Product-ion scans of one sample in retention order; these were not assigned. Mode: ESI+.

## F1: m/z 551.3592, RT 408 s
[147.918:4]
[161.962:5]
[177.119:5]
[184.072:9]
[207.996:8]
[209.060:4]
[256.256:7]
[302.123:5]
[302.888:5]
[309.339:5]
[321.208:8]
[341.303:6]
[367.072:4]
[377.213:6]
[395.279:6]
[451.263:5]
[458.296:4]
[462.278:4]
[475.868:5]
[500.996:4]
[505.286:5]
[551.353:100]

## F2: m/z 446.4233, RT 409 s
[132.102:5]
[145.119:5]
[146.127:6]
[180.962:5]
[223.922:6]
[229.131:6]
[240.232:7]
[244.024:5]
[284.290:5]
[302.253:6]
[308.270:6]
[311.130:5]
[317.675:5]
[319.138:5]
[322.372:5]
[340.355:21]
[341.355:5]
[355.223:6]
[384.383:87]
[385.386:19]
[444.377:6]
[446.418:100]

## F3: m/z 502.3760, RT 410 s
[91.054:9]
[111.070:10]
[112.091:12]
[133.097:10]
[184.079:10]
[184.995:10]
[191.066:11]
[200.200:100]
[208.081:10]
[213.092:9]
[289.153:15]
[296.118:11]
[300.884:10]
[328.313:15]
[384.975:10]
[412.806:13]
[412.842:10]
[415.234:10]
[442.264:10]
[465.229:10]
[500.426:13]
[502.373:57]

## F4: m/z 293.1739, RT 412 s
[99.041:36]
[110.974:37]
[112.994:29]
[117.088:52]
[118.918:44]
[122.071:34]
[136.905:22]
[136.929:100]
[149.109:31]
[154.940:63]
[158.105:49]
[158.924:27]
[162.941:28]
[178.937:42]
[193.963:38]
[206.875:29]
[211.101:26]
[229.055:29]
[239.955:40]
[249.173:34]
[267.122:35]
[279.032:25]

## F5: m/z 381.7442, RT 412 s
[109.098:34]
[157.880:32]
[179.104:43]
[184.068:51]
[196.102:51]
[197.006:33]
[202.068:35]
[230.859:33]
[245.113:35]
[280.296:35]
[282.201:34]
[285.176:35]
[286.176:41]
[315.191:38]
[323.888:39]
[324.945:32]
[341.092:36]
[341.177:100]
[342.220:36]
[349.161:36]
[358.115:32]
[359.183:33]

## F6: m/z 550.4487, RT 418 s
[104.105:10]
[139.087:9]
[177.098:9]
[184.075:24]
[241.004:8]
[256.264:62]
[257.264:12]
[261.174:8]
[265.159:9]
[298.092:8]
[321.208:17]
[322.223:9]
[393.277:8]
[393.423:9]
[406.201:9]
[435.173:9]
[451.480:9]
[511.082:9]
[532.438:16]
[534.400:10]
[545.329:11]
[550.443:100]

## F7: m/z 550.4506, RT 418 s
[100.111:9]
[104.106:9]
[154.043:6]
[155.012:6]
[175.108:6]
[175.126:6]
[184.073:11]
[193.125:6]
[238.193:9]
[256.260:37]
[257.265:8]
[282.167:5]
[293.144:5]
[309.175:6]
[313.129:5]
[321.204:19]
[396.276:5]
[422.410:5]
[434.049:8]
[479.240:6]
[532.443:8]
[550.447:100]

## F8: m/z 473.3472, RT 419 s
[105.071:6]
[135.121:8]
[144.100:10]
[151.073:8]
[163.114:8]
[192.967:8]
[228.147:6]
[242.163:8]
[267.906:8]
[273.100:6]
[292.894:8]
[314.334:8]
[323.262:8]
[337.070:10]
[339.188:9]
[341.176:7]
[354.035:8]
[406.241:8]
[430.811:8]
[458.301:8]
[471.341:8]
[473.343:100]

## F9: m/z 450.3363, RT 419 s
[98.980:47]
[106.074:40]
[107.086:47]
[123.046:40]
[154.938:42]
[165.029:43]
[210.106:54]
[239.038:40]
[240.097:43]
[241.254:44]
[264.276:41]
[270.124:43]
[289.133:43]
[323.849:49]
[341.177:98]
[356.030:44]
[376.300:100]
[377.155:42]
[387.269:46]
[402.760:40]
[423.301:48]
[433.324:43]

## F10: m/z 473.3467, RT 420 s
[135.063:9]
[164.080:9]
[175.076:9]
[190.986:9]
[225.075:10]
[251.182:9]
[252.052:11]
[255.077:9]
[257.133:9]
[278.166:12]
[287.131:11]
[303.214:11]
[314.221:9]
[316.733:10]
[341.186:15]
[344.831:10]
[428.980:9]
[439.203:9]
[444.286:9]
[446.830:11]
[471.298:9]
[473.343:100]

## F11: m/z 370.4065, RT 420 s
[73.965:19]
[107.082:15]
[128.072:21]
[147.112:15]
[154.938:15]
[174.183:16]
[186.981:18]
[213.121:15]
[213.243:17]
[220.002:18]
[230.245:16]
[258.280:20]
[259.278:15]
[266.281:19]
[312.296:22]
[313.313:17]
[316.985:15]
[325.343:19]
[325.734:16]
[359.253:16]
[368.396:17]
[370.404:100]

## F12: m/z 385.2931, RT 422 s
[129.836:23]
[136.933:31]
[158.924:21]
[163.147:24]
[179.974:21]
[185.046:23]
[187.076:24]
[192.955:49]
[205.058:24]
[225.183:21]
[229.977:20]
[240.936:20]
[252.729:29]
[290.013:22]
[290.060:25]
[310.071:20]
[313.904:24]
[322.344:21]
[341.176:35]
[357.202:21]
[360.189:20]
[385.292:100]

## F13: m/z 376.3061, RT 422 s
[102.961:49]
[104.125:58]
[105.069:81]
[109.105:45]
[125.000:47]
[179.971:50]
[184.069:100]
[197.145:53]
[212.195:56]
[219.212:44]
[242.105:63]
[259.082:46]
[271.024:43]
[281.763:57]
[291.345:46]
[302.279:44]
[307.157:57]
[316.167:56]
[331.112:54]
[343.193:43]
[370.265:46]
[374.356:58]

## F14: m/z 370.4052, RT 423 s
[105.075:40]
[119.087:58]
[162.941:51]
[169.086:50]
[172.123:50]
[174.183:100]
[196.100:67]
[202.210:42]
[230.248:52]
[239.038:38]
[254.902:44]
[256.878:48]
[257.912:52]
[282.318:53]
[312.317:44]
[317.179:38]
[325.235:52]
[326.341:43]
[326.783:62]
[352.406:42]
[353.400:50]
[365.752:41]

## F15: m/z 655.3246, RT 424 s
[104.107:45]
[211.119:50]
[239.051:43]
[244.988:41]
[265.250:43]
[289.258:45]
[341.140:43]
[342.663:42]
[349.292:49]
[352.283:45]
[366.326:44]
[366.347:49]
[369.162:43]
[369.186:56]
[404.771:45]
[464.359:45]
[543.188:91]
[544.195:52]
[599.249:100]
[600.253:56]
[653.419:90]
[655.323:99]

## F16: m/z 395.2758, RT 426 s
[98.986:46]
[132.027:59]
[139.148:57]
[150.038:56]
[155.008:49]
[157.102:78]
[165.053:63]
[173.095:47]
[184.074:100]
[245.125:52]
[254.167:59]
[261.156:62]
[266.158:48]
[278.282:48]
[367.260:52]
[374.761:49]
[377.272:48]
[384.246:53]
[390.093:47]
[390.274:52]
[393.329:59]
[395.275:72]

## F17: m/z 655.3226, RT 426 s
[135.052:37]
[185.122:44]
[247.044:37]
[257.207:38]
[300.291:40]
[302.249:41]
[327.226:37]
[367.351:44]
[369.187:65]
[400.203:43]
[492.376:40]
[543.197:37]
[544.211:74]
[595.349:45]
[599.256:90]
[599.326:40]
[600.261:43]
[626.490:40]
[637.317:39]
[652.244:37]
[653.418:40]
[655.319:100]

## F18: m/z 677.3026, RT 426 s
[121.099:12]
[125.002:11]
[143.089:12]
[163.798:13]
[181.115:10]
[184.074:100]
[184.114:10]
[185.071:11]
[194.126:11]
[277.185:11]
[299.246:11]
[314.268:15]
[347.258:10]
[350.211:11]
[400.234:10]
[451.294:11]
[510.799:11]
[530.215:10]
[576.382:11]
[592.848:11]
[660.719:11]
[677.307:24]

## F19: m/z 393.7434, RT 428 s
[131.083:55]
[147.121:51]
[155.014:59]
[159.112:41]
[175.147:37]
[185.133:40]
[217.158:42]
[267.163:38]
[279.019:47]
[314.056:46]
[316.305:39]
[320.910:38]
[339.276:41]
[340.002:40]
[343.212:43]
[347.254:37]
[350.047:41]
[356.950:47]
[367.191:100]
[368.198:57]
[375.301:37]
[386.266:60]

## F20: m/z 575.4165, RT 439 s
[105.057:70]
[159.110:75]
[175.124:70]
[195.132:77]
[257.216:89]
[273.268:77]
[283.117:77]
[284.283:87]
[293.294:89]
[297.166:83]
[319.269:83]
[360.159:89]
[369.206:100]
[376.712:98]
[386.084:74]
[423.302:77]
[437.255:74]
[444.760:98]
[490.326:74]
[520.305:81]
[535.256:81]
[572.449:72]

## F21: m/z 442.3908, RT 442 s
[83.885:100]
[111.117:69]
[119.087:76]
[150.036:72]
[157.044:80]
[175.076:65]
[176.990:73]
[185.014:73]
[213.162:72]
[215.181:65]
[223.149:85]
[225.048:70]
[275.156:80]
[295.210:65]
[295.219:73]
[298.307:65]
[312.191:75]
[312.330:70]
[350.248:73]
[416.918:90]
[423.343:77]
[423.809:72]

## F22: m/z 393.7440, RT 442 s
[126.023:51]
[140.939:46]
[155.011:100]
[172.120:44]
[195.123:46]
[198.090:46]
[202.020:49]
[211.149:54]
[222.078:50]
[252.296:54]
[257.143:51]
[299.237:47]
[313.225:45]
[314.271:50]
[320.205:47]
[342.166:46]
[347.193:53]
[351.753:49]
[367.193:58]
[373.272:49]
[391.315:46]
[391.363:52]

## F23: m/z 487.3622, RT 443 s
[104.111:25]
[131.046:21]
[136.929:21]
[184.076:28]
[228.233:23]
[235.133:23]
[256.262:51]
[261.151:29]
[270.157:25]
[304.701:30]
[309.203:21]
[341.180:35]
[342.176:22]
[348.181:26]
[421.217:22]
[437.837:33]
[443.318:21]
[451.357:23]
[465.221:21]
[471.125:21]
[472.222:24]
[487.360:100]

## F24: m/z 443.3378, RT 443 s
[103.040:15]
[129.072:11]
[149.123:10]
[161.128:17]
[163.142:12]
[172.954:13]
[181.029:12]
[189.157:12]
[212.236:12]
[255.207:12]
[263.135:10]
[300.880:12]
[311.293:14]
[312.329:17]
[327.218:13]
[341.175:18]
[384.334:10]
[391.154:11]
[413.327:13]
[416.349:11]
[422.811:11]
[443.332:100]

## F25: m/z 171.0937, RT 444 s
[91.056:47]
[98.992:10]
[105.079:53]
[108.085:45]
[110.976:85]
[118.078:46]
[119.081:45]
[134.099:46]
[134.939:100]
[137.028:37]
[145.030:36]
[167.036:52]
[169.029:60]

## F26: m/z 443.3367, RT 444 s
[102.925:17]
[130.076:15]
[147.117:23]
[170.114:16]
[171.146:25]
[181.927:16]
[191.104:15]
[199.175:17]
[205.192:17]
[218.838:20]
[230.270:20]
[284.890:16]
[289.190:16]
[296.138:18]
[309.193:16]
[312.201:18]
[325.200:18]
[326.302:15]
[329.244:18]
[362.872:25]
[413.335:20]
[443.334:100]

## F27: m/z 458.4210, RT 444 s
[98.098:31]
[114.090:36]
[123.112:30]
[146.014:35]
[161.960:32]
[165.147:31]
[174.149:100]
[187.119:30]
[197.048:34]
[240.021:31]
[252.155:34]
[284.292:36]
[285.301:58]
[295.192:32]
[325.306:42]
[331.212:31]
[332.218:38]
[348.196:33]
[376.360:32]
[403.268:35]
[427.794:32]
[458.415:70]

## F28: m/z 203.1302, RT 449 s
[50.000:14]
[52.993:32]
[95.085:18]
[97.991:23]
[98.978:32]
[109.100:24]
[112.992:20]
[129.958:18]
[131.001:100]
[149.012:23]
[158.929:21]
[178.988:21]
[179.006:27]
[182.980:16]
[187.958:25]

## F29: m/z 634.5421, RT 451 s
[126.915:5]
[153.109:5]
[184.074:8]
[201.128:5]
[226.175:4]
[286.270:5]
[291.213:5]
[304.259:63]
[305.262:11]
[311.860:5]
[321.894:5]
[341.210:6]
[353.266:100]
[354.269:29]
[359.178:5]
[375.312:5]
[462.338:5]
[464.339:5]
[552.230:6]
[581.253:7]
[582.249:7]
[583.134:5]

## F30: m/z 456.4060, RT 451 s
[125.142:22]
[130.996:20]
[149.131:33]
[195.106:19]
[251.813:24]
[268.258:17]
[271.263:18]
[295.192:46]
[310.184:20]
[313.204:100]
[314.203:21]
[314.227:21]
[331.214:56]
[331.243:20]
[332.213:27]
[353.255:18]
[354.134:18]
[367.214:23]
[368.836:18]
[374.277:19]
[395.197:21]
[417.807:21]

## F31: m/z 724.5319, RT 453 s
[64.999:4]
[101.063:5]
[125.000:6]
[130.008:4]
[145.099:5]
[169.197:8]
[176.055:6]
[184.073:100]
[184.112:4]
[185.075:6]
[328.258:7]
[359.254:6]
[391.219:5]
[413.328:6]
[415.320:4]
[427.260:5]
[439.322:6]
[440.314:14]
[583.508:41]
[584.509:16]
[585.516:5]
[627.577:4]

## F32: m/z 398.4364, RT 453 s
[112.031:11]
[132.055:10]
[133.035:12]
[133.111:9]
[141.981:12]
[145.006:9]
[147.114:9]
[153.058:12]
[161.034:10]
[174.191:9]
[183.034:9]
[199.971:10]
[219.174:16]
[230.251:37]
[231.138:10]
[271.249:9]
[283.265:10]
[343.182:12]
[354.404:11]
[363.225:11]
[382.179:9]
[398.436:100]

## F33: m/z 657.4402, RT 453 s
[111.121:17]
[131.172:15]
[149.056:17]
[163.111:14]
[184.070:23]
[234.979:15]
[267.122:100]
[300.295:16]
[323.186:70]
[324.181:21]
[350.769:18]
[362.254:15]
[374.302:26]
[376.319:18]
[377.315:15]
[379.330:15]
[415.178:31]
[433.188:21]
[471.240:34]
[489.251:21]
[513.378:18]
[655.441:16]

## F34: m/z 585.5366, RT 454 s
[115.093:15]
[121.102:11]
[124.116:12]
[169.107:11]
[197.137:12]
[212.085:13]
[256.262:41]
[257.263:14]
[284.293:46]
[285.296:17]
[304.260:100]
[305.267:15]
[357.149:11]
[401.007:14]
[413.311:11]
[422.239:14]
[423.310:11]
[423.797:12]
[463.387:10]
[473.213:10]
[538.205:11]
[583.389:11]

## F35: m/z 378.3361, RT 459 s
[99.055:58]
[103.024:49]
[112.024:57]
[119.087:51]
[139.122:58]
[147.114:97]
[155.009:89]
[157.100:90]
[164.149:51]
[181.112:53]
[184.075:53]
[198.889:53]
[216.031:51]
[223.045:51]
[239.974:50]
[285.184:62]
[295.201:50]
[303.171:59]
[311.179:100]
[313.228:50]
[331.209:63]
[341.182:88]

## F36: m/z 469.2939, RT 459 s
[140.069:20]
[171.120:21]
[195.101:21]
[202.182:19]
[204.146:22]
[213.013:17]
[230.956:19]
[247.132:18]
[261.068:19]
[264.269:20]
[282.101:20]
[309.203:19]
[313.091:18]
[313.270:20]
[338.341:37]
[340.174:17]
[343.223:95]
[344.224:33]
[350.762:24]
[355.400:18]
[396.918:18]
[469.292:100]

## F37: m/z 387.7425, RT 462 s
[95.088:10]
[147.120:11]
[161.136:9]
[161.962:11]
[171.114:9]
[175.037:10]
[184.076:10]
[189.166:10]
[231.098:15]
[241.125:12]
[280.304:11]
[286.878:9]
[296.333:17]
[299.189:12]
[306.155:10]
[341.178:100]
[342.178:37]
[343.194:35]
[361.203:26]
[368.384:23]
[370.267:13]
[385.284:10]

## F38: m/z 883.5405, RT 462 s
[97.027:8]
[126.054:8]
[204.085:16]
[205.094:9]
[214.124:8]
[269.135:9]
[283.047:9]
[324.028:10]
[404.263:8]
[439.971:8]
[486.541:8]
[495.284:9]
[550.222:10]
[552.904:10]
[553.255:100]
[554.257:33]
[555.262:25]
[608.378:8]
[627.527:13]
[699.508:9]
[714.432:10]
[724.012:9]

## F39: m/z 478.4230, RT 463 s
[56.897:20]
[121.102:22]
[133.099:18]
[184.066:21]
[200.199:100]
[207.133:20]
[208.087:26]
[209.115:18]
[211.151:20]
[242.096:20]
[252.144:19]
[252.811:18]
[281.247:18]
[303.148:19]
[306.113:19]
[323.209:20]
[328.896:32]
[333.233:20]
[335.167:21]
[355.228:33]
[369.210:20]
[370.752:18]

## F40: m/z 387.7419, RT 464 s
[96.957:22]
[121.106:21]
[171.117:19]
[193.123:21]
[212.271:21]
[251.047:24]
[259.150:19]
[262.987:22]
[341.178:100]
[342.137:17]
[342.180:41]
[342.247:18]
[343.192:69]
[344.201:22]
[347.177:21]
[356.160:26]
[360.261:22]
[361.210:26]
[368.393:31]
[369.172:25]
[378.270:20]
[378.792:19]

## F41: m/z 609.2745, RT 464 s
[143.082:7]
[221.844:7]
[256.262:13]
[297.180:7]
[303.304:7]
[304.277:9]
[313.197:7]
[325.266:10]
[327.230:7]
[338.339:17]
[482.452:7]
[531.241:14]
[542.237:7]
[548.377:7]
[559.236:10]
[577.257:11]
[578.256:7]
[591.264:14]
[592.263:12]
[593.260:10]
[606.497:8]
[609.272:100]

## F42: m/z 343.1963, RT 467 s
[115.978:69]
[132.994:73]
[134.974:73]
[135.115:83]
[143.018:90]
[151.105:78]
[174.979:71]
[193.051:85]
[203.054:100]
[209.084:76]
[211.061:68]
[220.040:83]
[220.891:68]
[223.056:68]
[237.072:83]
[238.089:71]
[263.094:86]
[285.294:78]
[287.236:71]
[333.164:75]
[340.417:91]
[340.975:80]

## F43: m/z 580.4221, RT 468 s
[109.101:3]
[193.086:4]
[193.208:3]
[223.101:4]
[232.928:3]
[256.286:3]
[301.215:3]
[326.251:4]
[349.292:3]
[364.236:3]
[394.679:3]
[419.998:4]
[425.280:3]
[426.993:3]
[429.330:3]
[475.760:3]
[523.233:3]
[538.407:3]
[548.697:3]
[556.407:3]
[563.386:3]
[580.419:100]

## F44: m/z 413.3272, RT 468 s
[87.875:19]
[125.002:14]
[145.104:18]
[153.040:19]
[153.089:14]
[157.100:16]
[174.188:14]
[177.119:16]
[178.132:15]
[212.149:14]
[219.112:14]
[228.827:14]
[235.149:14]
[252.195:14]
[329.164:14]
[341.121:15]
[343.237:16]
[360.000:17]
[367.193:21]
[395.327:14]
[401.468:16]
[413.322:100]

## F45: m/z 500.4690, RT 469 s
[125.007:14]
[138.064:17]
[170.026:17]
[200.201:54]
[219.167:15]
[226.949:16]
[231.204:16]
[234.896:15]
[244.225:100]
[245.228:20]
[259.009:15]
[262.240:29]
[282.753:16]
[283.259:51]
[284.263:26]
[284.313:16]
[303.186:15]
[337.293:14]
[438.424:24]
[441.285:14]
[486.549:17]
[500.468:88]

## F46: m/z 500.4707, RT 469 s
[122.106:10]
[146.126:10]
[147.133:11]
[156.174:11]
[184.071:9]
[200.200:42]
[201.205:25]
[207.992:10]
[244.226:69]
[262.232:16]
[283.262:73]
[283.308:10]
[284.262:25]
[302.912:12]
[310.204:10]
[386.130:10]
[435.236:11]
[438.435:16]
[450.275:10]
[453.232:16]
[463.343:10]
[500.465:100]

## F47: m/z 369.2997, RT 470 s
[62.977:38]
[108.085:46]
[116.049:39]
[144.078:46]
[147.119:82]
[163.012:70]
[175.026:45]
[200.998:59]
[204.046:47]
[235.121:54]
[255.089:46]
[286.164:41]
[292.147:38]
[299.095:39]
[301.208:43]
[309.927:42]
[311.195:69]
[318.136:44]
[318.188:42]
[326.337:58]
[329.203:46]
[369.297:100]

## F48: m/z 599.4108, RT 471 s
[109.101:66]
[110.103:47]
[127.074:40]
[129.071:40]
[141.057:40]
[147.084:42]
[171.116:42]
[174.146:43]
[175.110:40]
[185.100:42]
[190.129:46]
[195.123:42]
[196.099:42]
[209.129:59]
[249.134:44]
[261.151:43]
[267.121:88]
[300.290:100]
[323.189:64]
[347.237:44]
[361.239:45]
[369.229:41]

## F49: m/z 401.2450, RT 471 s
[61.894:25]
[98.982:28]
[116.989:20]
[125.060:23]
[143.011:21]
[147.117:100]
[148.122:21]
[179.142:21]
[180.962:25]
[184.069:30]
[212.111:21]
[232.103:23]
[245.075:23]
[259.130:25]
[280.073:25]
[284.018:22]
[311.140:23]
[341.177:71]
[342.180:36]
[357.224:21]
[370.265:22]
[392.973:33]

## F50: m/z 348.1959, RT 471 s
[123.084:17]
[131.087:12]
[169.096:17]
[175.029:13]
[203.141:25]
[219.173:100]
[227.124:15]
[244.242:18]
[262.120:13]
[269.144:13]
[275.106:12]
[275.198:16]
[275.888:12]
[279.079:13]
[293.203:11]
[293.297:12]
[296.878:13]
[317.139:32]
[327.175:13]
[335.150:47]
[335.757:13]
[348.193:14]

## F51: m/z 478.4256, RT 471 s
[137.126:17]
[147.119:17]
[151.151:16]
[162.946:18]
[185.011:22]
[200.199:100]
[205.122:17]
[206.040:16]
[215.120:22]
[235.149:16]
[304.878:16]
[317.197:21]
[324.060:17]
[336.318:17]
[341.180:19]
[351.962:19]
[411.323:18]
[421.364:19]
[440.323:19]
[462.436:16]
[470.197:17]
[476.387:24]

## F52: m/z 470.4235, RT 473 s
[109.098:15]
[144.102:15]
[160.072:15]
[166.158:17]
[199.175:14]
[223.054:14]
[239.894:20]
[282.281:15]
[283.260:100]
[283.325:14]
[284.265:36]
[309.312:19]
[317.215:16]
[318.279:16]
[319.806:15]
[327.949:16]
[329.074:15]
[348.690:15]
[380.450:15]
[411.343:25]
[415.210:14]
[470.417:31]

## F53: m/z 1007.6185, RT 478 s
[175.095:10]
[363.292:16]
[366.293:11]
[375.212:11]
[376.315:11]
[386.398:12]
[411.301:11]
[460.861:11]
[580.399:11]
[596.414:14]
[638.305:12]
[659.296:15]
[660.285:23]
[687.786:10]
[689.430:12]
[690.349:12]
[691.310:100]
[692.320:49]
[693.315:20]
[726.520:12]
[767.664:10]
[838.780:10]

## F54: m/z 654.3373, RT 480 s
[120.966:23]
[146.980:23]
[184.074:21]
[198.133:20]
[250.203:21]
[261.146:22]
[265.098:21]
[306.180:28]
[338.281:22]
[339.284:52]
[341.181:22]
[392.171:21]
[394.079:21]
[404.140:23]
[416.346:23]
[446.327:24]
[526.216:25]
[581.244:68]
[582.250:41]
[637.309:100]
[638.302:79]
[639.311:28]

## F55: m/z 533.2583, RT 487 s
[105.110:24]
[119.081:23]
[145.102:24]
[184.074:37]
[205.051:27]
[269.726:23]
[288.177:24]
[313.198:41]
[331.220:28]
[341.174:60]
[342.176:28]
[352.231:27]
[396.289:25]
[402.280:43]
[402.762:29]
[464.344:42]
[465.357:25]
[476.351:34]
[505.265:24]
[515.240:100]
[516.252:49]
[533.254:79]

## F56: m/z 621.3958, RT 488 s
[147.083:12]
[184.074:11]
[236.047:10]
[243.016:11]
[271.185:10]
[296.268:10]
[300.253:11]
[320.162:9]
[338.346:12]
[349.110:14]
[349.199:10]
[408.755:10]
[467.289:16]
[471.281:10]
[529.325:27]
[530.339:10]
[548.241:10]
[563.346:10]
[599.759:10]
[604.391:11]
[619.396:10]
[621.387:100]

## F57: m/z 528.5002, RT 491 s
[117.091:22]
[133.067:19]
[190.059:18]
[245.169:18]
[252.154:22]
[272.258:97]
[273.282:19]
[283.261:100]
[284.261:36]
[291.271:20]
[311.291:29]
[341.175:20]
[341.228:24]
[359.188:24]
[371.250:19]
[402.282:19]
[464.353:27]
[466.452:26]
[513.233:23]
[514.240:18]
[515.237:39]
[528.501:84]

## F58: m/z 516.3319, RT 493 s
[91.054:10]
[202.118:13]
[221.114:11]
[230.118:15]
[248.129:48]
[249.131:16]
[257.261:12]
[261.113:16]
[266.136:59]
[267.145:16]
[274.210:10]
[284.292:11]
[285.303:10]
[318.162:10]
[341.182:11]
[344.183:13]
[390.262:10]
[397.751:10]
[404.204:13]
[456.311:26]
[458.309:11]
[516.329:100]

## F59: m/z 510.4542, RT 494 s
[127.146:58]
[136.066:54]
[137.131:62]
[137.833:51]
[177.162:68]
[200.198:84]
[201.202:84]
[212.242:62]
[228.237:99]
[258.268:51]
[274.160:63]
[277.248:54]
[281.250:52]
[284.296:74]
[297.211:83]
[341.177:61]
[343.200:50]
[359.235:74]
[379.783:57]
[415.263:57]
[507.447:100]
[510.457:72]

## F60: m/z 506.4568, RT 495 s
[129.066:10]
[188.037:9]
[198.996:10]
[199.824:10]
[199.909:9]
[200.199:96]
[207.138:10]
[221.201:12]
[228.231:100]
[229.232:17]
[231.158:10]
[245.147:10]
[248.124:9]
[281.246:9]
[306.858:12]
[341.235:9]
[378.776:10]
[379.233:10]
[383.276:9]
[383.314:9]
[504.427:9]
[506.450:37]

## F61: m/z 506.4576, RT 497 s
[72.009:7]
[107.086:7]
[128.955:9]
[149.062:7]
[172.836:8]
[200.055:9]
[200.198:62]
[201.205:12]
[201.232:7]
[209.078:8]
[211.099:8]
[228.231:100]
[229.235:24]
[231.164:8]
[242.916:7]
[257.271:7]
[297.313:8]
[299.282:7]
[300.160:9]
[324.723:8]
[417.250:7]
[506.452:26]

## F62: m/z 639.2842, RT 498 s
[135.117:29]
[154.127:28]
[217.097:30]
[245.085:28]
[252.909:26]
[280.117:30]
[284.294:46]
[291.207:27]
[317.194:28]
[353.304:38]
[378.288:26]
[381.339:36]
[390.211:28]
[425.781:31]
[447.312:29]
[480.243:28]
[565.240:88]
[566.237:37]
[580.267:54]
[608.261:61]
[625.246:29]
[639.279:100]

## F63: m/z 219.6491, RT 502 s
[95.085:22]
[98.972:16]
[109.101:17]
[112.992:22]
[129.075:18]
[131.000:100]
[134.999:18]
[149.012:60]
[217.059:16]

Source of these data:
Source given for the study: Bryozoan and Tunicates
Mass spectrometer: maXis
Study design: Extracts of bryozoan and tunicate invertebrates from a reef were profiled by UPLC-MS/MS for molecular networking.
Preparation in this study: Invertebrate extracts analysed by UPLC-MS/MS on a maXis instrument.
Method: UPLC-MS/MS, maXis
Material: invertebrate extract (bryozoan or tunicate)
Project: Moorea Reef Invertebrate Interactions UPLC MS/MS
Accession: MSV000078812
